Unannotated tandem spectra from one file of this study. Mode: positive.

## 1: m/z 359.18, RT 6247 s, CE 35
VERY STRONG [>70%]: m/z 303.17
MEDIUM [10-30%]: m/z 174.84,275.09
WEAK [<10%]: m/z 230.83,299.00,315.10,317.90,335.63,340.30,341.24

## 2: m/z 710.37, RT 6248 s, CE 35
VERY STRONG [>70%]: m/z 694.43,696.82
STRONG [30-70%]: m/z 691.15
MEDIUM [10-30%]: m/z 690.06,692.46,695.61
WEAK [<10%]: m/z 496.44,636.18,646.44,699.29

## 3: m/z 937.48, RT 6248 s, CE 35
VERY STRONG [>70%]: m/z 919.95
WEAK [<10%]: m/z 921.00

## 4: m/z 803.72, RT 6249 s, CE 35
VERY STRONG [>70%]: m/z 788.73
STRONG [30-70%]: m/z 786.21
WEAK [<10%]: m/z 690.21,721.01,789.61,790.82,793.76

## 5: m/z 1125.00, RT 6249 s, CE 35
VERY STRONG [>70%]: m/z 812.85
STRONG [30-70%]: m/z 927.18,943.12,1043.83
MEDIUM [10-30%]: m/z 813.67,878.55,927.96,932.80,1053.82,1111.56

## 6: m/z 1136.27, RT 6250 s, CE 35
VERY STRONG [>70%]: m/z 978.99,1119.87
STRONG [30-70%]: m/z 813.91,912.38,925.34,962.69,1018.55,1045.62,1064.50,1073.29

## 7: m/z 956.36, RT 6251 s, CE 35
VERY STRONG [>70%]: m/z 938.32
STRONG [30-70%]: m/z 939.03
MEDIUM [10-30%]: m/z 940.75
WEAK [<10%]: m/z 821.22,841.51,863.98,894.08,936.37,941.70,942.45

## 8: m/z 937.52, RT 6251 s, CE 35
VERY STRONG [>70%]: m/z 920.05
WEAK [<10%]: m/z 921.38

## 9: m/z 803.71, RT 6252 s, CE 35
VERY STRONG [>70%]: m/z 788.54
MEDIUM [10-30%]: m/z 786.25,791.09
WEAK [<10%]: m/z 695.18,738.14,784.47,789.56,792.12

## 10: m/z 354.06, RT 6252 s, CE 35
VERY STRONG [>70%]: m/z 283.18,353.75
STRONG [30-70%]: m/z 292.03,309.99,313.03,335.11,336.22,337.15,339.16,344.51

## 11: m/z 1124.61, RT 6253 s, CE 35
VERY STRONG [>70%]: m/z 978.61,1038.02
STRONG [30-70%]: m/z 910.51,932.54,966.73,980.81,1053.80,1058.44,1061.67,1107.48

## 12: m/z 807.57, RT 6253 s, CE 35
VERY STRONG [>70%]: m/z 792.55
STRONG [30-70%]: m/z 789.89
MEDIUM [10-30%]: m/z 791.90
WEAK [<10%]: m/z 787.26,791.28,793.97,794.75,795.59

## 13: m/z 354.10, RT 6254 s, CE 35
VERY STRONG [>70%]: m/z 282.98,310.07,310.95,312.41,313.15,329.90,335.27,336.20,342.32,353.84

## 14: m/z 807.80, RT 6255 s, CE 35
VERY STRONG [>70%]: m/z 792.72
STRONG [30-70%]: m/z 790.18
MEDIUM [10-30%]: m/z 791.87
WEAK [<10%]: m/z 787.83,794.57,795.67

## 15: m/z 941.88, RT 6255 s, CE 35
VERY STRONG [>70%]: m/z 924.36
STRONG [30-70%]: m/z 923.71
MEDIUM [10-30%]: m/z 826.84
WEAK [<10%]: m/z 616.91,776.52,827.69,852.33,878.96,925.20,932.49

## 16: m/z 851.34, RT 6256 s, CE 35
VERY STRONG [>70%]: m/z 833.54
STRONG [30-70%]: m/z 832.72,834.68,835.76
MEDIUM [10-30%]: m/z 839.59,840.29
WEAK [<10%]: m/z 707.98,786.01,791.10,838.68

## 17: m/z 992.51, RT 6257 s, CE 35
VERY STRONG [>70%]: m/z 973.06,974.03
STRONG [30-70%]: m/z 872.83,878.68,886.31,974.78,975.50
MEDIUM [10-30%]: m/z 765.19,844.69,930.24

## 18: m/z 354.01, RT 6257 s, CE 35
VERY STRONG [>70%]: m/z 335.27,336.24
STRONG [30-70%]: m/z 280.10,283.19,292.32,295.92,311.08,311.95,313.04,353.74

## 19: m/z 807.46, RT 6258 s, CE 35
VERY STRONG [>70%]: m/z 792.42
STRONG [30-70%]: m/z 789.83,791.58
WEAK [<10%]: m/z 496.27,560.88,787.12,788.88,794.04,794.88,795.94

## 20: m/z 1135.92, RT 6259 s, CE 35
VERY STRONG [>70%]: m/z 1119.15,1123.01
STRONG [30-70%]: m/z 961.17,1055.42,1066.82,1069.76,1072.63,1116.93,1118.10,1121.93

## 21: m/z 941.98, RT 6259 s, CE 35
VERY STRONG [>70%]: m/z 924.21
WEAK [<10%]: m/z 712.21,812.62,813.56,826.87,827.86,853.66,870.33,925.03,926.38

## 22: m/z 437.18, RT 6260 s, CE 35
VERY STRONG [>70%]: m/z 303.15
MEDIUM [10-30%]: m/z 225.00,242.01,243.06,263.06,305.14,408.75
WEAK [<10%]: m/z 287.99,289.04,304.11

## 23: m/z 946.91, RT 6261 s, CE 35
VERY STRONG [>70%]: m/z 929.09
WEAK [<10%]: m/z 931.33,932.92

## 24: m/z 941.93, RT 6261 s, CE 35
VERY STRONG [>70%]: m/z 924.14
MEDIUM [10-30%]: m/z 927.98
WEAK [<10%]: m/z 499.61,768.18,827.64,863.46,922.64,925.18,925.83,929.39

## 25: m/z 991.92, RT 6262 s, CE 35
VERY STRONG [>70%]: m/z 973.65,974.60
STRONG [30-70%]: m/z 860.51,878.38,910.50,921.60,923.56,930.77,947.15,979.57

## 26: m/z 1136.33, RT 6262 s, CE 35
VERY STRONG [>70%]: m/z 1072.82,1118.66
STRONG [30-70%]: m/z 978.36,1022.77,1046.84,1073.54,1074.82,1116.29,1119.66,1121.36

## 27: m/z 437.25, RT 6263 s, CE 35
VERY STRONG [>70%]: m/z 303.15
MEDIUM [10-30%]: m/z 224.94,243.04,263.07,305.12,408.78
WEAK [<10%]: m/z 212.90,241.94,304.18,377.35

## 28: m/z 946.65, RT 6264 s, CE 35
VERY STRONG [>70%]: m/z 928.92
WEAK [<10%]: m/z 928.19,931.27,933.46,935.74

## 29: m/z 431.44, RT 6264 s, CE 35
VERY STRONG [>70%]: m/z 360.67,413.33
STRONG [30-70%]: m/z 321.07,343.16,359.70,363.81
MEDIUM [10-30%]: m/z 319.05,340.98,374.62,387.02

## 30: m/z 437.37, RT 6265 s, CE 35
VERY STRONG [>70%]: m/z 303.16
MEDIUM [10-30%]: m/z 224.92,241.92,243.12,263.13,304.20,305.21,408.77
WEAK [<10%]: m/z 289.09,377.26

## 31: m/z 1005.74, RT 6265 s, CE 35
VERY STRONG [>70%]: m/z 987.92
STRONG [30-70%]: m/z 640.04,687.25,812.50,985.69,994.24,996.58
MEDIUM [10-30%]: m/z 634.42,948.09,989.08

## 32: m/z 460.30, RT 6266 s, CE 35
VERY STRONG [>70%]: m/z 345.38,443.41
STRONG [30-70%]: m/z 286.12,326.79,386.10,395.89,414.98,416.85,418.92,442.09

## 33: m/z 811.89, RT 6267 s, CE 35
VERY STRONG [>70%]: m/z 796.90
MEDIUM [10-30%]: m/z 794.05,795.83
WEAK [<10%]: m/z 601.61,658.07,694.04,791.84,794.82,800.05,802.50

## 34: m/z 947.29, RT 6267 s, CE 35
VERY STRONG [>70%]: m/z 929.66
WEAK [<10%]: m/z 930.47

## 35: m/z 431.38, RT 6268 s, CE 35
VERY STRONG [>70%]: m/z 343.15,360.62
STRONG [30-70%]: m/z 320.93,363.85,413.13
MEDIUM [10-30%]: m/z 319.04,348.50,358.65,359.73,386.55

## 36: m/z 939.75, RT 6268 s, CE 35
VERY STRONG [>70%]: m/z 921.97
WEAK [<10%]: m/z 618.88,722.52,860.62,875.23,895.42,920.45,923.89,925.93,927.54

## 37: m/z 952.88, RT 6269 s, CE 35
VERY STRONG [>70%]: m/z 934.76
STRONG [30-70%]: m/z 480.38,867.76,935.38,939.41,941.10
MEDIUM [10-30%]: m/z 657.88,710.51,748.65,844.66

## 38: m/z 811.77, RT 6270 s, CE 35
VERY STRONG [>70%]: m/z 796.29
MEDIUM [10-30%]: m/z 794.01
WEAK [<10%]: m/z 798.83

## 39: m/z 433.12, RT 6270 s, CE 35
VERY STRONG [>70%]: m/z 415.23
STRONG [30-70%]: m/z 416.19
MEDIUM [10-30%]: m/z 284.00,285.01,320.93
WEAK [<10%]: m/z 323.09,361.75,362.73,365.34,414.55

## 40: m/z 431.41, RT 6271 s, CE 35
VERY STRONG [>70%]: m/z 360.46
STRONG [30-70%]: m/z 343.12,413.32
MEDIUM [10-30%]: m/z 320.71,340.87,358.89,363.91,386.46,431.24
WEAK [<10%]: m/z 319.07

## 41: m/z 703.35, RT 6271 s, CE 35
VERY STRONG [>70%]: m/z 685.35
STRONG [30-70%]: m/z 502.49
MEDIUM [10-30%]: m/z 341.10,587.53,637.46,641.22,684.69,687.38,688.62,694.43

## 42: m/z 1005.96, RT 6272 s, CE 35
VERY STRONG [>70%]: m/z 987.95,989.97
STRONG [30-70%]: m/z 722.42,804.70,841.30,989.15,993.57
MEDIUM [10-30%]: m/z 786.32,878.87,938.90

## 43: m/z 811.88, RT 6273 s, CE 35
VERY STRONG [>70%]: m/z 796.88
STRONG [30-70%]: m/z 794.26
MEDIUM [10-30%]: m/z 796.26
WEAK [<10%]: m/z 791.80,795.27,798.28

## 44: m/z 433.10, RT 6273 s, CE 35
VERY STRONG [>70%]: m/z 415.09
WEAK [<10%]: m/z 284.15,285.15,302.04,318.97,321.02,323.05,360.50,409.83,416.28

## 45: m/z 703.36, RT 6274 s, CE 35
VERY STRONG [>70%]: m/z 690.57
STRONG [30-70%]: m/z 409.10,502.45,613.69,687.87,693.95
MEDIUM [10-30%]: m/z 412.37,482.07,515.45,691.97

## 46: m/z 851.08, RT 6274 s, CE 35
VERY STRONG [>70%]: m/z 831.85,833.01,833.65,834.65
STRONG [30-70%]: m/z 673.59,718.66,728.28,780.78,836.81,840.49

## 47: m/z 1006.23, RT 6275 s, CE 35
VERY STRONG [>70%]: m/z 891.14,928.57
STRONG [30-70%]: m/z 698.90,736.41,870.13,886.15,892.54,896.22,929.44,988.34

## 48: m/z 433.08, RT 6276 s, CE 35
VERY STRONG [>70%]: m/z 415.13
WEAK [<10%]: m/z 284.12,285.17,321.09,322.99,361.64

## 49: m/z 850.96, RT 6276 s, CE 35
VERY STRONG [>70%]: m/z 833.54,837.82
STRONG [30-70%]: m/z 832.79,834.66,835.57
MEDIUM [10-30%]: m/z 714.55,718.42,779.41,838.46,841.89

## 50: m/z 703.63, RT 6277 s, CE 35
VERY STRONG [>70%]: m/z 685.99,694.20
STRONG [30-70%]: m/z 474.64,592.39,627.41,662.64,685.10,686.84
MEDIUM [10-30%]: m/z 659.27,690.96

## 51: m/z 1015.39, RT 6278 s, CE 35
VERY STRONG [>70%]: m/z 1000.70
STRONG [30-70%]: m/z 943.36,946.17,1002.81
MEDIUM [10-30%]: m/z 639.53,714.81,859.30,915.30,953.71,997.80

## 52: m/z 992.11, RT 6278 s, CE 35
VERY STRONG [>70%]: m/z 878.31,973.55,974.68
STRONG [30-70%]: m/z 876.77
MEDIUM [10-30%]: m/z 649.55,796.39,812.72,850.69,851.92,921.73

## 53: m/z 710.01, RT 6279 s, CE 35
VERY STRONG [>70%]: m/z 691.91,694.26
STRONG [30-70%]: m/z 505.59,692.87,695.20,696.48,705.06
MEDIUM [10-30%]: m/z 544.07,595.79,597.38

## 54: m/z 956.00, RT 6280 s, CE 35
VERY STRONG [>70%]: m/z 937.75,938.39
MEDIUM [10-30%]: m/z 841.06,888.38,934.93,943.18
WEAK [<10%]: m/z 841.70,885.49,940.10,940.75

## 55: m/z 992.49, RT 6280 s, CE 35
VERY STRONG [>70%]: m/z 878.55,974.75
STRONG [30-70%]: m/z 973.87
MEDIUM [10-30%]: m/z 812.74,813.65,819.80,877.65,879.43,977.12,978.80

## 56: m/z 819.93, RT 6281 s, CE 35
VERY STRONG [>70%]: m/z 804.15
STRONG [30-70%]: m/z 741.67,747.87,800.12,805.18,808.99
MEDIUM [10-30%]: m/z 650.60,657.08,695.08,801.75

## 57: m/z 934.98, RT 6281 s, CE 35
VERY STRONG [>70%]: m/z 916.62,917.44
STRONG [30-70%]: m/z 918.50,919.68,921.11
MEDIUM [10-30%]: m/z 684.49,853.27,859.20,869.96,890.54

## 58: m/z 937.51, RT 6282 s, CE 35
VERY STRONG [>70%]: m/z 920.06
WEAK [<10%]: m/z 919.45,920.89

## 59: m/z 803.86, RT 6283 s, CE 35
VERY STRONG [>70%]: m/z 788.92
STRONG [30-70%]: m/z 786.50
WEAK [<10%]: m/z 790.53

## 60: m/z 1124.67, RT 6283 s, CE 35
VERY STRONG [>70%]: m/z 972.42,978.19,979.03,1053.99
STRONG [30-70%]: m/z 551.55,951.47,980.86,1061.66,1104.53,1106.84
